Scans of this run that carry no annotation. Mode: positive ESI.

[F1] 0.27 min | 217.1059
84.960:75, 111.044:161, 130.032:242, 155.070:68, 157.026:152, 173.081:92, 176.971:83, 194.943:1000, 200.127:179, 217.105:832

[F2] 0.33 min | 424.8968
90.977:1000, 158.964:30, 220.935:718, 288.921:368

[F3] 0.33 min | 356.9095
90.977:1000, 220.935:625, 288.921:253

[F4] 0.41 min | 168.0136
84.960:891, 102.970:176, 116.966:75, 120.981:61, 126.055:69, 130.982:434, 131.982:44, 144.000:62, 144.997:1000, 145.997:90

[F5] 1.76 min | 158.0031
55.935:356, 88.968:89, 97.008:327, 106.992:446, 125.003:1000, 125.961:101, 128.951:423, 135.945:229, 146.961:275, 153.956:139

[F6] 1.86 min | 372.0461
232.073:476, 233.076:52, 260.068:1000, 261.071:174, 278.078:108

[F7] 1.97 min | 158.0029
55.935:307, 78.997:79, 97.008:342, 106.992:421, 125.003:1000, 125.961:81, 128.951:365, 135.945:182, 146.961:239, 153.956:116

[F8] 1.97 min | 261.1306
59.061:61, 90.977:25, 154.086:14, 172.952:32, 196.096:30, 204.102:230, 224.092:32, 237.909:25, 242.102:14, 261.131:1000

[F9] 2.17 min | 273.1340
124.087:1000, 138.055:71, 168.066:305, 224.092:152, 230.141:112, 231.124:146, 232.928:178, 242.102:153, 250.938:105, 273.134:680

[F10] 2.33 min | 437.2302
74.097:1000, 90.977:32, 318.097:137, 364.138:101, 437.236:244

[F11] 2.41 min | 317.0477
108.044:188, 116.028:101, 156.011:1000, 157.014:98, 271.031:522, 272.034:109, 272.092:202, 273.026:62, 290.102:345, 317.047:94

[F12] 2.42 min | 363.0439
84.960:49, 180.045:58, 208.039:280, 226.050:94, 317.038:68, 335.048:363, 336.050:47, 353.059:1000, 354.061:153, 363.044:570

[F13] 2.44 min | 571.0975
146.069:33, 293.013:166, 301.072:1000, 302.075:145

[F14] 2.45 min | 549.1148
108.044:54, 124.087:163, 156.011:162, 204.044:426, 279.091:1000, 280.093:133

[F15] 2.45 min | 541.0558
92.049:82, 108.044:158, 116.028:37, 156.011:1000, 157.015:65, 271.031:597, 272.034:67

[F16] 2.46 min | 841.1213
293.013:383, 294.016:46, 301.072:1000, 302.075:132

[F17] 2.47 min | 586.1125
92.049:42, 108.044:90, 116.028:33, 156.011:838, 157.015:47, 271.031:1000, 272.034:123, 314.995:112

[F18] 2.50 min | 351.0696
74.097:46, 90.977:65, 94.984:26, 167.208:29, 173.094:402, 205.085:538, 206.087:58, 287.106:39, 351.069:1000

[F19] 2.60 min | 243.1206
74.097:204, 100.075:144, 107.049:52, 179.001:64, 186.102:56, 197.012:491, 202.110:60, 215.023:183, 219.950:63, 243.120:1000

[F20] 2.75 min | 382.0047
150.091:82, 191.034:85, 219.065:506, 292.115:94, 298.288:49, 338.161:56, 340.978:97, 358.990:1000, 359.992:102, 377.000:208

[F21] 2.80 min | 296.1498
90.977:150, 204.933:158, 213.113:387, 214.918:178, 232.928:1000, 237.113:251, 250.939:447, 254.140:581, 255.122:283, 296.150:816

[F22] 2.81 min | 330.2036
83.061:81, 124.087:541, 148.087:67, 156.012:285, 165.114:492, 166.098:162, 207.124:1000, 219.747:46, 285.019:51

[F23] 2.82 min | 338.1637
58.066:226, 152.020:35, 214.097:39, 254.141:34, 296.150:1000, 297.156:202, 338.162:933

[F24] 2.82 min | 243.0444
74.097:65, 105.033:52, 179.002:160, 197.012:1000, 198.016:75, 215.023:296

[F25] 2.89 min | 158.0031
55.935:298, 78.997:74, 97.008:329, 106.992:407, 125.003:1000, 125.961:77, 128.951:344, 135.945:170, 146.961:221, 153.956:119

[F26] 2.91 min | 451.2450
74.097:31, 194.118:33, 332.112:736, 333.114:183, 350.080:35, 350.123:1000, 351.126:174

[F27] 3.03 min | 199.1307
74.097:700, 100.076:225, 106.992:288, 125.003:521, 128.951:1000, 135.945:305, 146.961:628, 158.003:303, 158.961:347, 199.130:832

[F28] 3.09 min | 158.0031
55.935:323, 88.968:79, 97.008:362, 106.992:477, 125.003:1000, 125.961:98, 128.951:424, 135.945:183, 146.961:269, 153.956:144

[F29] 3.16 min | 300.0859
89.060:248, 99.889:33, 133.086:64, 162.975:32, 272.094:52, 300.086:1000

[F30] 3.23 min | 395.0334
349.024:79, 352.014:39, 355.045:98, 367.038:925, 368.040:143, 370.027:100, 385.049:1000, 386.052:172, 390.054:41, 395.034:53

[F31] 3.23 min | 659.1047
311.081:231, 333.063:71, 349.035:601, 367.039:816, 368.041:68, 370.022:78, 385.050:1000, 386.050:92, 527.390:68, 659.101:330

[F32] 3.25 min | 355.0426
115.896:27, 156.077:41, 179.190:31, 301.163:35, 311.079:71, 334.138:39, 355.045:1000

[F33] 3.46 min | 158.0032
55.935:344, 90.977:120, 97.008:346, 106.992:473, 125.003:1000, 125.961:83, 128.951:404, 135.945:215, 146.961:296, 153.956:130

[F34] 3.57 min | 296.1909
58.066:1000, 59.069:206, 232.928:131, 250.939:70

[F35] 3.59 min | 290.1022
90.977:977, 171.015:56, 175.002:170, 220.934:322, 228.102:146, 244.098:43, 266.117:40, 272.092:466, 273.095:46, 290.102:1000

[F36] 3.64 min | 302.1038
166.945:94, 184.957:83, 194.941:1000, 212.951:542, 217.957:347, 235.967:69, 279.084:216, 284.091:750, 285.094:160, 302.103:403

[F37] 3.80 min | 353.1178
67.976:49, 80.948:98, 90.977:71, 115.963:67, 144.086:50, 211.892:52, 230.140:64, 334.106:572, 335.106:111, 353.120:1000

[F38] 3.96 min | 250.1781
59.050:74, 121.028:71, 124.088:49, 149.060:883, 183.153:46, 205.123:1000, 217.174:38, 226.954:40, 233.117:890, 250.178:688

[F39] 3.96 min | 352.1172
54.974:31, 72.020:34, 80.948:84, 90.977:503, 128.857:43, 179.213:45, 226.870:45, 260.935:47, 334.106:65, 352.115:1000

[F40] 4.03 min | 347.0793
80.948:306, 90.977:69, 256.060:327, 257.064:46, 274.071:1000, 275.074:135, 279.088:46, 302.102:146, 335.040:47, 347.079:788

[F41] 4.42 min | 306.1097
59.050:72, 77.971:33, 89.998:28, 90.977:138, 105.034:43, 246.113:106, 274.143:67, 306.109:1000

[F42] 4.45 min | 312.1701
84.960:107, 192.910:47, 220.905:48, 248.900:222, 266.081:1000, 267.084:269, 267.113:995, 268.117:208, 284.092:743, 285.094:167

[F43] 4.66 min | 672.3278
268.096:1000, 269.100:158, 286.107:208, 287.110:32, 314.138:365, 315.141:66

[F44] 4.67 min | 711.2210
316.085:149, 334.096:37, 370.060:53, 398.091:1000, 399.094:188, 416.102:216, 417.105:46

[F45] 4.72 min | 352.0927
268.097:206, 286.107:48, 305.081:172, 314.085:126, 316.084:79, 319.096:288, 328.102:147, 333.112:1000, 342.118:463, 352.091:625

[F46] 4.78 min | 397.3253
64.978:48, 69.045:43, 80.948:47, 84.924:36, 90.977:38, 316.084:61, 321.326:43, 379.314:1000, 380.317:358, 397.325:393

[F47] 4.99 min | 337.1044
336.121:126, 336.160:5, 337.104:1000, 337.235:140

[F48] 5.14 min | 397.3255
59.050:49, 357.147:35, 379.314:1000, 380.317:316, 397.325:248

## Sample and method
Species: Mus musculus
Acquired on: Q Exactive
Preparation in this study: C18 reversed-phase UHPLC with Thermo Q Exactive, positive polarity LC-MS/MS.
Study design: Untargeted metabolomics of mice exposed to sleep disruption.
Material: standard mix
Run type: standard
Method: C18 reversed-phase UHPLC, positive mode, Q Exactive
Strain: C57BL/6N
Study: ONR MouseStudy
Repository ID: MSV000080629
